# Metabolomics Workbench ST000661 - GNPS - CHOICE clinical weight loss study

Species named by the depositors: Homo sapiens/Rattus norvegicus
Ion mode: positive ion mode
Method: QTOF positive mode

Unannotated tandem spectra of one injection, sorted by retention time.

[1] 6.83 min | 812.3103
184.0724 → 100 / 185.0754 → 16 / 810.6048 → 14 / 124.9997 → 6 / 809.0371 → 3 / 86.0968 → 2

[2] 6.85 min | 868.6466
810.5996 → 100 / 868.6509 → 35 / 184.0730 → 16 / 683.5830 → 4 / 603.5312 → 3 / 850.6462 → 3 / 850.6133 → 2 / 603.5549 → 2 / 683.6009 → 2

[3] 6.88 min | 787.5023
184.0735 → 100 / 185.0759 → 30 / 785.1061 → 11 / 125.0002 → 6 / 86.0983 → 3

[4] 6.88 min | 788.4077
184.0734 → 100 / 185.0760 → 27 / 186.0772 → 9 / 786.1078 → 4 / 125.0002 → 4 / 599.5034 → 3 / 603.5334 → 3

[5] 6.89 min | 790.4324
605.5496 → 100 / 184.0735 → 18 / 185.0768 → 6 / 186.0775 → 5

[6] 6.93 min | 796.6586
184.0737 → 100 / 655.5554 → 63 / 627.5345 → 21 / 185.0768 → 11 / 654.5486 → 8 / 653.5516 → 6 / 794.0874 → 5 / 186.0772 → 4 / 737.5101 → 3 / 341.3067 → 3 / 467.3688 → 3

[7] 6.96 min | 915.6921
915.6895 → 100 / 897.6812 → 91 / 605.4778 → 31 / 659.4543 → 28 / 293.2126 → 14 / 721.5903 → 10 / 898.6887 → 5 / 184.0724 → 3 / 720.5886 → 3 / 880.6798 → 3 / 641.4391 → 2 / 879.6651 → 2

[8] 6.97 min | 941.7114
941.7089 → 100 / 923.6960 → 90 / 631.4932 → 38 / 659.4526 → 29 / 293.2122 → 14 / 747.6033 → 4 / 641.4393 → 2 / 905.6879 → 2

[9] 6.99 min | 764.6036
387.2901 → 100 / 579.5344 → 97 / 575.5013 → 92 / 361.2751 → 61 / 623.5422 → 59 / 746.5878 → 56 / 404.2932 → 41 / 378.2769 → 38 / 184.0739 → 17 / 729.5669 → 15 / 510.2936 → 13 / 508.3600 → 9 / 577.5146 → 9 / 473.3288 → 8 / 603.5350 → 8 / 762.1362 → 8 / 493.3542 → 7 / 747.5511 → 7 / 467.3380 → 7 / 484.2828 → 7 / 573.4875 → 6 / 389.3003 → 6 / 747.5864 → 5 / 713.5745 → 5 / 762.1887 → 5 / 280.3008 → 5 / 185.0752 → 5 / 449.3177 → 5

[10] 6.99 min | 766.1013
576.5055 → 100 / 378.2826 → 66 / 625.5334 → 38 / 730.5655 → 36 / 387.2957 → 34 / 747.6049 → 31 / 361.2747 → 22 / 184.0738 → 15 / 388.2837 → 7 / 362.2755 → 7 / 164.0078 → 5

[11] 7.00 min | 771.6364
630.5477 → 100 / 184.0737 → 25 / 629.5436 → 17 / 628.5385 → 15 / 627.5340 → 8 / 341.3038 → 5 / 343.3100 → 3 / 342.3083 → 3

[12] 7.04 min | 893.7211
893.7220 → 100 / 875.7120 → 12 / 611.4671 → 6 / 779.6213 → 5 / 615.4938 → 2 / 599.5065 → 1 / 629.4747 → 1 / 858.6808 → 1 / 609.4479 → 1 / 875.6577 → 1 / 708.6014 → 1 / 875.6223 → 1 / 630.4798 → 1 / 593.4492 → 1 / 840.6843 → 1 / 613.4722 → 1 / 537.4232 → 1 / 602.5339 → 1 / 833.5840 → 1 / 555.4467 → 1 / 865.7354 → 1 / 631.4920 → 1 / 604.5325 → 1 / 383.3318 → 1 / 519.4215 → 1 / 517.4291 → 1 / 876.6274 → 1 / 601.5152 → 1

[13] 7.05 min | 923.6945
923.6968 → 100 / 905.6831 → 30 / 643.4571 → 11 / 629.4745 → 9 / 613.4822 → 9 / 277.2143 → 3 / 293.2116 → 2 / 602.5247 → 2 / 641.4515 → 1 / 887.6673 → 1 / 823.6116 → 1 / 615.4916 → 1 / 893.7213 → 1 / 625.4436 → 1 / 920.8128 → 1 / 799.5716 → 1 / 825.6307 → 1 / 807.6104 → 1 / 875.7125 → 1 / 275.2008 → 1 / 751.5906 → 1

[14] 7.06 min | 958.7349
958.7306 → 100 / 631.4923 → 45 / 659.4515 → 34 / 923.6946 → 30 / 293.2117 → 19 / 941.7076 → 7 / 613.4808 → 7 / 889.6919 → 6 / 629.4771 → 6 / 905.6839 → 4 / 907.6984 → 4 / 627.4593 → 3 / 940.7150 → 3 / 643.4586 → 3 / 873.6937 → 2 / 641.4407 → 2 / 597.4884 → 2 / 870.6121 → 2 / 275.1999 → 2 / 491.3733 → 2 / 277.2171 → 2 / 823.6119 → 2 / 611.4666 → 1 / 807.6183 → 1 / 367.2490 → 1 / 789.6008 → 1 / 489.3557 → 1 / 531.4020 → 1

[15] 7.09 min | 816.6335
519.3688 → 100 / 631.5625 → 97 / 757.5134 → 86 / 599.5040 → 84 / 184.0736 → 43 / 798.6171 → 35 / 781.5959 → 33 / 501.3554 → 24 / 799.6127 → 22 / 633.5200 → 19 / 629.4805 → 12 / 758.5622 → 10 / 798.5835 → 9 / 517.3517 → 8 / 812.6226 → 8 / 799.5905 → 8 / 763.5879 → 7 / 536.3897 → 7 / 146.9839 → 7 / 185.0777 → 7 / 600.5106 → 7 / 551.4977 → 6 / 337.2701 → 6 / 601.5112 → 6 / 575.5071 → 6 / 625.5129 → 5 / 812.6519 → 5 / 186.0816 → 5

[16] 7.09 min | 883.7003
883.6998 → 100 / 627.4598 → 14 / 865.6835 → 13 / 589.4788 → 12 / 277.2157 → 3 / 576.5062 → 2 / 575.5013 → 2 / 609.4507 → 2 / 783.6152 → 2 / 769.6008 → 2 / 880.8846 → 1 / 399.3282 → 1 / 467.3815 → 1 / 711.5908 → 1 / 785.6223 → 1 / 351.2495 → 1 / 587.4656 → 1 / 847.6922 → 1 / 600.5014 → 1 / 645.4645 → 1 / 381.3157 → 1 / 527.3748 → 1 / 571.4349 → 1 / 529.3801 → 1 / 866.6406 → 1 / 759.5695 → 1 / 825.6154 → 1 / 825.6462 → 1

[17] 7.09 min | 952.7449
952.7436 → 100 / 867.7056 → 13 / 934.7317 → 12 / 467.3743 → 12 / 589.4815 → 11 / 883.7006 → 7 / 753.6015 → 7 / 627.4639 → 5 / 767.6160 → 5 / 849.6943 → 5 / 611.4659 → 4 / 573.4882 → 4 / 277.2163 → 4 / 794.6147 → 4 / 743.5788 → 3 / 605.4775 → 3 / 783.6116 → 3 / 505.3548 → 3 / 759.5790 → 3 / 865.6927 → 3 / 313.2754 → 3 / 293.2117 → 2 / 491.4102 → 2 / 637.4651 → 2 / 521.3460 → 2 / 918.7429 → 2 / 949.7130 → 2 / 487.3419 → 2

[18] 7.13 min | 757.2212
389.3045 → 100 / 364.2617 → 22 / 266.2850 → 16 / 294.3134 → 15 / 361.2743 → 13 / 279.2620 → 13 / 279.2784 → 11 / 615.5797 → 11 / 392.2949 → 9 / 611.5341 → 7 / 189.1621 → 6 / 312.3257 → 5 / 307.3004 → 5 / 175.1478 → 4 / 364.2739 → 4 / 249.1851 → 3 / 284.2940 → 2 / 615.5576 → 2 / 149.1305 → 2 / 576.5657 → 2

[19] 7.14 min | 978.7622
978.7588 → 100 / 893.7217 → 15 / 960.7479 → 14 / 615.4976 → 13 / 493.3885 → 12 / 909.7156 → 8 / 779.6171 → 7 / 627.4625 → 5 / 793.6281 → 5 / 875.7130 → 5 / 611.4673 → 4 / 820.6297 → 4 / 599.5034 → 4 / 785.5928 → 4 / 809.6262 → 4 / 277.2166 → 4 / 891.7095 → 4 / 769.5969 → 4 / 631.4912 → 4 / 293.2122 → 3 / 491.3725 → 3 / 339.2904 → 3 / 505.3521 → 3 / 521.3472 → 3 / 633.5081 → 3 / 663.4822 → 3 / 533.4203 → 2 / 545.3848 → 2

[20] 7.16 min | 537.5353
537.5342 → 100 / 265.2725 → 29 / 266.2742 → 19 / 264.2673 → 11 / 299.3142 → 9 / 267.2788 → 8 / 507.5247 → 6 / 253.2696 → 6 / 252.2693 → 5 / 519.5145 → 5 / 283.2806 → 5 / 254.2772 → 4 / 284.2884 → 4 / 285.2906 → 3 / 309.3331 → 3 / 285.3061 → 3 / 282.2721 → 2 / 72.1004 → 1

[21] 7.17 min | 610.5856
575.4951 → 100 / 338.2783 → 29 / 312.2633 → 22 / 339.2816 → 21 / 593.5052 → 19 / 313.2639 → 14 / 311.2580 → 12 / 337.2752 → 11 / 592.5663 → 7 / 610.5839 → 6 / 574.4909 → 4 / 573.4857 → 3 / 341.2940 → 3 / 340.2901 → 3 / 264.2672 → 3 / 592.5012 → 2 / 574.5482 → 2

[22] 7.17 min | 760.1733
184.0741 → 100 / 125.0014 → 4 / 618.5558 → 4

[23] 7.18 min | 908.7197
908.7163 → 100 / 839.6750 → 13 / 823.6776 → 12 / 439.3419 → 11 / 545.4563 → 7 / 561.4513 → 7 / 739.5857 → 5 / 611.4658 → 5 / 890.7062 → 4 / 505.3531 → 4 / 489.3578 → 4 / 821.6635 → 3 / 261.2210 → 3 / 277.2159 → 3 / 872.6961 → 3 / 285.2417 → 3 / 529.3881 → 2 / 699.5577 → 2 / 601.5217 → 2 / 732.5741 → 2 / 627.4627 → 2 / 545.3825 → 2 / 757.5938 → 2 / 479.3740 → 2 / 855.6660 → 2 / 905.8367 → 2 / 595.4731 → 2 / 399.3282 → 2

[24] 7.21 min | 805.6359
788.6201 → 100 / 184.0735 → 65 / 508.3716 → 17 / 620.5760 → 16 / 770.6007 → 16 / 125.0006 → 13 / 417.3462 → 12 / 418.3421 → 10 / 787.6234 → 9 / 787.5865 → 9 / 605.5432 → 9 / 504.3354 → 8 / 506.3588 → 7 / 509.4257 → 7 / 505.3609 → 7 / 524.3628 → 7 / 166.0640 → 7 / 633.5114 → 6 / 606.5519 → 6 / 184.8536 → 6 / 523.3560 → 5 / 521.3433 → 5 / 293.2085 → 5 / 576.5142 → 5 / 600.5171 → 4 / 606.5731 → 4 / 507.3675 → 4 / 388.2601 → 4

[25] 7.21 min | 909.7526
615.4968 → 100 / 627.4599 → 71 / 891.7024 → 52 / 277.2155 → 32 / 840.6794 → 24 / 824.6836 → 21 / 439.3429 → 13 / 629.4745 → 12 / 440.3454 → 11 / 546.4595 → 9 / 562.4536 → 9 / 740.5878 → 8 / 602.5204 → 8 / 612.4712 → 7 / 785.5916 → 7 / 873.6992 → 7 / 351.2550 → 6 / 733.5785 → 6 / 822.6703 → 5 / 599.4985 → 5 / 399.3253 → 5 / 529.3895 → 5 / 506.3578 → 5 / 613.4850 → 4 / 489.3578 → 4 / 756.5799 → 4 / 517.4200 → 4 / 545.4623 → 4

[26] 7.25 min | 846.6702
788.6137 → 100 / 184.0739 → 22 / 575.5026 → 11 / 811.6219 → 6 / 828.6542 → 4 / 829.6319 → 3 / 549.3922 → 3 / 705.5829 → 2 / 573.3815 → 2 / 601.5311 → 2 / 661.6085 → 2

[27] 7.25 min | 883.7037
883.6996 → 100 / 865.6920 → 27 / 627.4597 → 22 / 589.4816 → 18 / 277.2159 → 6 / 605.4719 → 3 / 769.6028 → 2 / 573.4893 → 2 / 759.5799 → 1 / 609.4504 → 1 / 847.6821 → 1 / 467.3710 → 1 / 351.2540 → 1 / 606.5576 → 1 / 751.5837 → 1 / 711.5898 → 1 / 629.4731 → 1 / 293.2104 → 1 / 529.3846 → 1 / 399.3263 → 1 / 576.5021 → 1 / 259.2070 → 1 / 751.6086 → 1 / 697.5760 → 1 / 491.4092 → 1 / 767.6356 → 1 / 481.4032 → 1 / 553.4231 → 1

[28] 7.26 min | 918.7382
918.7310 → 100 / 883.7028 → 76 / 627.4603 → 42 / 865.6883 → 39 / 589.4809 → 25 / 605.4755 → 14 / 573.4866 → 10 / 277.2162 → 10 / 293.2103 → 8 / 759.5762 → 6 / 900.6951 → 6 / 849.6897 → 5 / 901.7095 → 5 / 783.6143 → 4 / 645.4670 → 4 / 847.6852 → 4 / 765.6029 → 4 / 814.6135 → 4 / 467.3714 → 3 / 261.2218 → 3 / 571.4731 → 3 / 801.6268 → 3 / 529.3859 → 3 / 761.5911 → 3 / 601.5209 → 3 / 629.4771 → 2 / 767.6089 → 2 / 631.4893 → 2

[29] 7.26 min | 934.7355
934.7324 → 100 / 605.4767 → 21 / 865.6895 → 20 / 627.4598 → 17 / 589.4827 → 15 / 883.7003 → 12 / 643.4543 → 12 / 293.2109 → 11 / 573.4864 → 7 / 277.2159 → 6 / 881.6832 → 6 / 849.6969 → 6 / 505.3504 → 5 / 465.3582 → 5 / 899.6906 → 5 / 587.4655 → 4 / 916.7235 → 4 / 799.6097 → 4 / 765.6039 → 4 / 571.4721 → 4 / 783.6104 → 4 / 261.2220 → 3 / 505.3871 → 2 / 759.5735 → 2 / 847.6830 → 2 / 781.5980 → 2 / 543.3659 → 2 / 489.3568 → 2

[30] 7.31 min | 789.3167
184.0734 → 100 / 185.0762 → 9 / 125.0004 → 4 / 787.1139 → 3 / 786.1111 → 2

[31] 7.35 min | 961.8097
892.7097 → 100 / 876.7155 → 69 / 614.4860 → 37 / 492.3768 → 37 / 491.3728 → 37 / 792.6226 → 36 / 598.4914 → 33 / 874.6991 → 27 / 925.7310 → 22 / 943.7425 → 21 / 612.4695 → 21 / 628.4640 → 20 / 632.4958 → 20 / 613.4819 → 20 / 810.6322 → 19 / 908.7050 → 19 / 770.6016 → 19 / 910.7206 → 18 / 616.5004 → 18 / 490.3612 → 17 / 597.4881 → 17 / 926.7126 → 17 / 277.2161 → 17 / 808.6167 → 16 / 489.3575 → 16 / 785.6104 → 15 / 530.3925 → 14 / 506.3548 → 14

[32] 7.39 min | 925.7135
925.7144 → 100 / 907.7034 → 43 / 643.4540 → 12 / 615.4980 → 10 / 631.4924 → 9 / 645.4725 → 6 / 491.3727 → 5 / 293.2119 → 3 / 629.4790 → 3 / 785.5975 → 3 / 753.6036 → 2 / 889.6897 → 2 / 277.2167 → 2 / 891.7101 → 2 / 627.4611 → 2 / 613.4824 → 1 / 399.3257 → 1 / 809.6264 → 1 / 417.3364 → 1 / 825.6256 → 1 / 879.7023 → 1 / 908.7126 → 1

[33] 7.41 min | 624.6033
264.2683 → 100 / 589.5097 → 92 / 59.0648 → 78 / 379.2828 → 39 / 326.2776 → 36 / 338.2765 → 36 / 547.4671 → 33 / 607.5141 → 31 / 339.2821 → 29 / 327.2522 → 24 / 327.2767 → 22 / 606.5793 → 19 / 337.2750 → 18 / 548.5437 → 18 / 606.5547 → 18 / 325.2733 → 16 / 282.2803 → 14 / 353.2674 → 13 / 588.5773 → 9 / 622.6301 → 9 / 381.3034 → 9 / 325.2387 → 8 / 607.5521 → 5 / 523.4277 → 5 / 252.2675 → 5 / 340.2896 → 5 / 245.2217 → 5 / 341.3015 → 4

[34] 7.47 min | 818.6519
818.6439 → 100 / 633.5810 → 44 / 629.4756 → 21 / 521.3835 → 20 / 601.5176 → 13 / 519.3658 → 12 / 491.4092 → 11 / 783.6121 → 10 / 800.6345 → 9 / 801.6201 → 7 / 293.2104 → 5 / 503.3722 → 5 / 767.6174 → 5 / 489.3938 → 4 / 501.3596 → 3 / 765.5981 → 3 / 613.4797 → 3 / 656.6171 → 2 / 575.5085 → 2 / 603.5314 → 2 / 184.0730 → 2 / 631.4882 → 1 / 683.5186 → 1 / 597.4891 → 1 / 277.2165 → 1 / 611.4714 → 1 / 816.0389 → 1 / 638.6122 → 1

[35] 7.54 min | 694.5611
575.5029 → 100 / 694.5617 → 99 / 421.2946 → 40 / 397.2959 → 31 / 579.5360 → 12 / 313.2735 → 8 / 337.2721 → 7 / 263.2374 → 4 / 423.3098 → 3 / 311.2560 → 2 / 677.5252 → 2 / 395.2814 → 2

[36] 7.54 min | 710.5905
549.4869 → 100 / 577.5094 → 57 / 493.3858 → 53 / 521.4565 → 47 / 411.3104 → 43 / 437.3235 → 39 / 389.3039 → 31 / 465.3216 → 30 / 465.3565 → 26 / 411.2751 → 24 / 576.5048 → 19 / 437.2897 → 17 / 439.3365 → 16 / 467.3738 → 14 / 436.3088 → 13 / 693.5541 → 13 / 361.2768 → 11 / 439.3058 → 10 / 708.3289 → 9 / 412.3125 → 7 / 410.2975 → 7 / 575.5086 → 6 / 693.5333 → 6 / 409.2961 → 6 / 435.3090 → 5 / 155.1058 → 5 / 495.4389 → 4 / 521.4852 → 4

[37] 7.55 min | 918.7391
918.7380 → 100 / 900.7281 → 35 / 800.6409 → 14 / 883.6979 → 12 / 760.6064 → 11 / 882.7145 → 7 / 901.7050 → 7 / 589.4806 → 6 / 884.7347 → 5 / 645.4714 → 5 / 865.6931 → 3 / 605.4783 → 3 / 784.6452 → 3 / 627.4604 → 3 / 467.3722 → 3 / 783.6149 → 3 / 782.6285 → 3 / 867.7031 → 2 / 591.4923 → 2 / 277.2168 → 2 / 545.3862 → 2 / 573.4857 → 2 / 660.5181 → 2 / 801.6263 → 2 / 507.4042 → 2 / 505.3581 → 2 / 814.6525 → 2 / 830.6542 → 1

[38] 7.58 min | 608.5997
496.2697 → 100 / 552.3335 → 91 / 440.2064 → 34 / 495.2636 → 22 / 313.2729 → 13 / 590.5951 → 12 / 439.2027 → 12 / 551.3276 → 11 / 264.2690 → 10 / 327.0836 → 8 / 590.4891 → 8 / 383.1420 → 7 / 328.0793 → 6 / 384.1342 → 6 / 337.2693 → 6 / 352.2787 → 5 / 311.2584 → 4 / 590.5738 → 3 / 573.4825 → 3 / 262.2490 → 3 / 384.1525 → 2 / 591.4974 → 2 / 573.5043 → 2 / 263.2441 → 2

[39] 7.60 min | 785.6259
785.6262 → 100 / 767.6184 → 18 / 529.3888 → 13 / 503.3729 → 4 / 505.3505 → 3 / 613.4815 → 3 / 184.0740 → 3 / 511.3788 → 2 / 491.3748 → 2 / 277.2162 → 2 / 473.3640 → 2 / 455.3518 → 1 / 755.6198 → 1 / 437.3431 → 1 / 547.3953 → 1 / 447.3459 → 1 / 528.3760 → 1 / 493.3799 → 1 / 512.3646 → 1 / 575.5043 → 1 / 313.2760 → 1 / 599.5080 → 1 / 783.1630 → 1 / 573.4857 → 1

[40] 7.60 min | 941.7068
941.7086 → 100 / 853.6182 → 18 / 923.6971 → 12 / 835.6063 → 5 / 740.5947 → 5 / 701.4963 → 4 / 713.4976 → 3 / 924.6992 → 2 / 905.6801 → 2 / 771.5770 → 2 / 906.6809 → 2 / 823.6150 → 2 / 801.5822 → 1 / 684.4956 → 1 / 683.4855 → 1 / 629.4727 → 1 / 755.5829 → 1 / 644.4600 → 1 / 783.5723 → 1 / 851.7075 → 1 / 938.7156 → 1 / 461.3610 → 1 / 611.4614 → 1 / 671.4863 → 1 / 753.5585 → 1 / 685.4678 → 1 / 772.5799 → 1 / 614.4772 → 1

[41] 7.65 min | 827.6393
827.6415 → 100 / 809.6270 → 24 / 545.3821 → 16 / 533.4191 → 5 / 615.4991 → 4 / 527.3716 → 4 / 791.6154 → 3 / 471.3458 → 2 / 277.2159 → 2 / 783.6096 → 1 / 493.3887 → 1 / 453.3380 → 1 / 825.0134 → 1 / 655.5265 → 1 / 781.6346 → 1 / 547.4038 → 1 / 339.2868 → 1 / 667.5199 → 1 / 509.3757 → 1 / 703.5132 → 1 / 641.5203 → 1 / 481.3862 → 1 / 727.5377 → 1 / 529.3841 → 1 / 184.0738 → 1 / 329.2462 → 1 / 617.5050 → 1 / 435.3284 → 1

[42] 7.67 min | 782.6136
602.5855 → 100 / 264.2685 → 57 / 641.5837 → 41 / 620.5963 → 34 / 604.6001 → 20 / 590.5854 → 17 / 390.3077 → 10 / 252.2685 → 9 / 391.3102 → 6 / 356.3517 → 5 / 389.3035 → 5 / 282.2792 → 5 / 780.1636 → 5 / 393.2963 → 4 / 392.2919 → 3 / 509.3819 → 3 / 747.6090 → 2 / 184.0727 → 2 / 394.2977 → 2

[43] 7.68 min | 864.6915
864.6903 → 100 / 519.4371 → 17 / 613.4804 → 12 / 813.6544 → 7 / 533.4177 → 5 / 689.5308 → 4 / 491.3722 → 3 / 829.6574 → 3 / 760.6462 → 3 / 603.5363 → 3 / 652.5967 → 2 / 549.4182 → 2 / 629.4752 → 2 / 601.5173 → 2 / 565.4044 → 2 / 411.3134 → 2 / 529.3844 → 1 / 184.0731 → 1 / 795.6577 → 1 / 531.4036 → 1 / 449.3237 → 1 / 489.3567 → 1 / 647.4849 → 1 / 505.3514 → 1 / 507.3632 → 1 / 547.3948 → 1 / 812.6637 → 1 / 277.2160 → 1

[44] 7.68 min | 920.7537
920.7442 → 100 / 851.7114 → 19 / 867.7073 → 18 / 885.7147 → 16 / 629.4736 → 9 / 573.4879 → 8 / 767.6182 → 8 / 591.4949 → 6 / 849.6915 → 6 / 529.3873 → 6 / 489.3566 → 5 / 467.3709 → 5 / 589.4824 → 5 / 869.7056 → 4 / 727.5821 → 4 / 785.6241 → 4 / 902.7357 → 4 / 595.4702 → 4 / 611.4656 → 3 / 647.4767 → 3 / 590.4860 → 3 / 903.7166 → 3 / 575.4996 → 3 / 601.5181 → 3 / 511.3813 → 2 / 507.3997 → 2 / 261.2213 → 2 / 313.2744 → 2

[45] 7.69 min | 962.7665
962.7628 → 100 / 893.7209 → 42 / 493.3875 → 38 / 877.7245 → 30 / 615.4963 → 25 / 599.5016 → 21 / 793.6320 → 15 / 505.3507 → 12 / 489.3564 → 12 / 611.4646 → 12 / 875.7113 → 12 / 926.7432 → 10 / 277.2153 → 9 / 944.7520 → 9 / 545.3828 → 8 / 261.2202 → 8 / 786.6208 → 7 / 339.2884 → 7 / 627.4603 → 7 / 909.7156 → 7 / 769.5954 → 7 / 529.3871 → 6 / 753.6017 → 6 / 771.6096 → 6 / 809.6274 → 6 / 491.3701 → 6 / 533.4188 → 6 / 811.6428 → 6

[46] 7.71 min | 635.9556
601.5206 → 100 / 339.2893 → 36 / 337.2744 → 34 / 619.5296 → 25 / 617.6082 → 9 / 602.5182 → 4 / 149.1353 → 4 / 263.2397 → 4 / 245.2254 → 3 / 265.2522 → 3 / 155.1435 → 3 / 527.4727 → 2 / 411.3353 → 2

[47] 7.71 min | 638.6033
603.5252 → 100 / 339.2846 → 25 / 340.2932 → 22 / 338.2775 → 20 / 621.5342 → 17 / 341.2965 → 16 / 620.5965 → 11 / 337.2739 → 10 / 264.2683 → 5 / 602.5216 → 4 / 602.5880 → 3 / 601.5197 → 3

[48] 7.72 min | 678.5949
380.2879 → 100 / 381.2903 → 83 / 601.5093 → 75 / 661.5281 → 63 / 379.2840 → 57 / 600.5057 → 9 / 263.2373 → 8 / 264.2400 → 7 / 599.5033 → 6 / 643.5214 → 5 / 382.3072 → 4 / 527.4722 → 4 / 246.2286 → 3 / 245.2262 → 3 / 265.2427 → 3 / 123.1184 → 2 / 378.2716 → 2 / 81.0719 → 2 / 95.0869 → 2 / 383.3016 → 2 / 262.2214 → 2 / 163.1473 → 2

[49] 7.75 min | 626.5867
626.5839 → 100 / 262.2518 → 37 / 591.5261 → 21 / 608.5723 → 8 / 328.2938 → 6 / 264.2679 → 6 / 338.2773 → 6 / 339.2790 → 6 / 280.2632 → 5 / 250.2522 → 4 / 329.2956 → 4 / 327.2841 → 4 / 609.5322 → 2 / 590.5281 → 2 / 282.2782 → 1 / 252.2738 → 1 / 337.2734 → 1 / 340.2970 → 1 / 265.2368 → 1 / 135.1212 → 1 / 109.1044 → 1

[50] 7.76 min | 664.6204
647.5490 → 100 / 629.5391 → 81 / 646.6136 → 47 / 366.3070 → 42 / 338.2795 → 40 / 608.3956 → 33 / 367.3122 → 29 / 496.2683 → 28 / 365.3086 → 26 / 337.2750 → 25 / 339.2818 → 24 / 552.3306 → 24 / 264.2683 → 22 / 628.6019 → 21 / 646.5363 → 14 / 627.5557 → 9 / 628.5449 → 8 / 616.6032 → 8 / 607.3860 → 6 / 383.1430 → 6 / 555.4982 → 6 / 646.4784 → 5 / 551.3315 → 5 / 252.2743 → 5 / 262.2382 → 4 / 440.2223 → 4 / 315.2886 → 4 / 492.3829 → 4

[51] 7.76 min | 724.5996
724.6015 → 100 / 479.3725 → 37 / 451.3375 → 26 / 425.3252 → 19 / 549.4866 → 17 / 361.2749 → 16 / 577.5107 → 11 / 707.5869 → 8 / 465.3603 → 7 / 535.4733 → 7 / 453.3649 → 6 / 364.2603 → 6 / 439.3371 → 6 / 453.3519 → 5 / 465.3268 → 4 / 523.4705 → 4 / 450.3354 → 4 / 493.3954 → 3 / 451.2904 → 3 / 552.3277 → 3 / 583.5164 → 3 / 664.4501 → 3 / 563.4884 → 2 / 507.4049 → 2 / 642.5372 → 2 / 493.3803 → 2 / 563.5194 → 2 / 411.3414 → 2
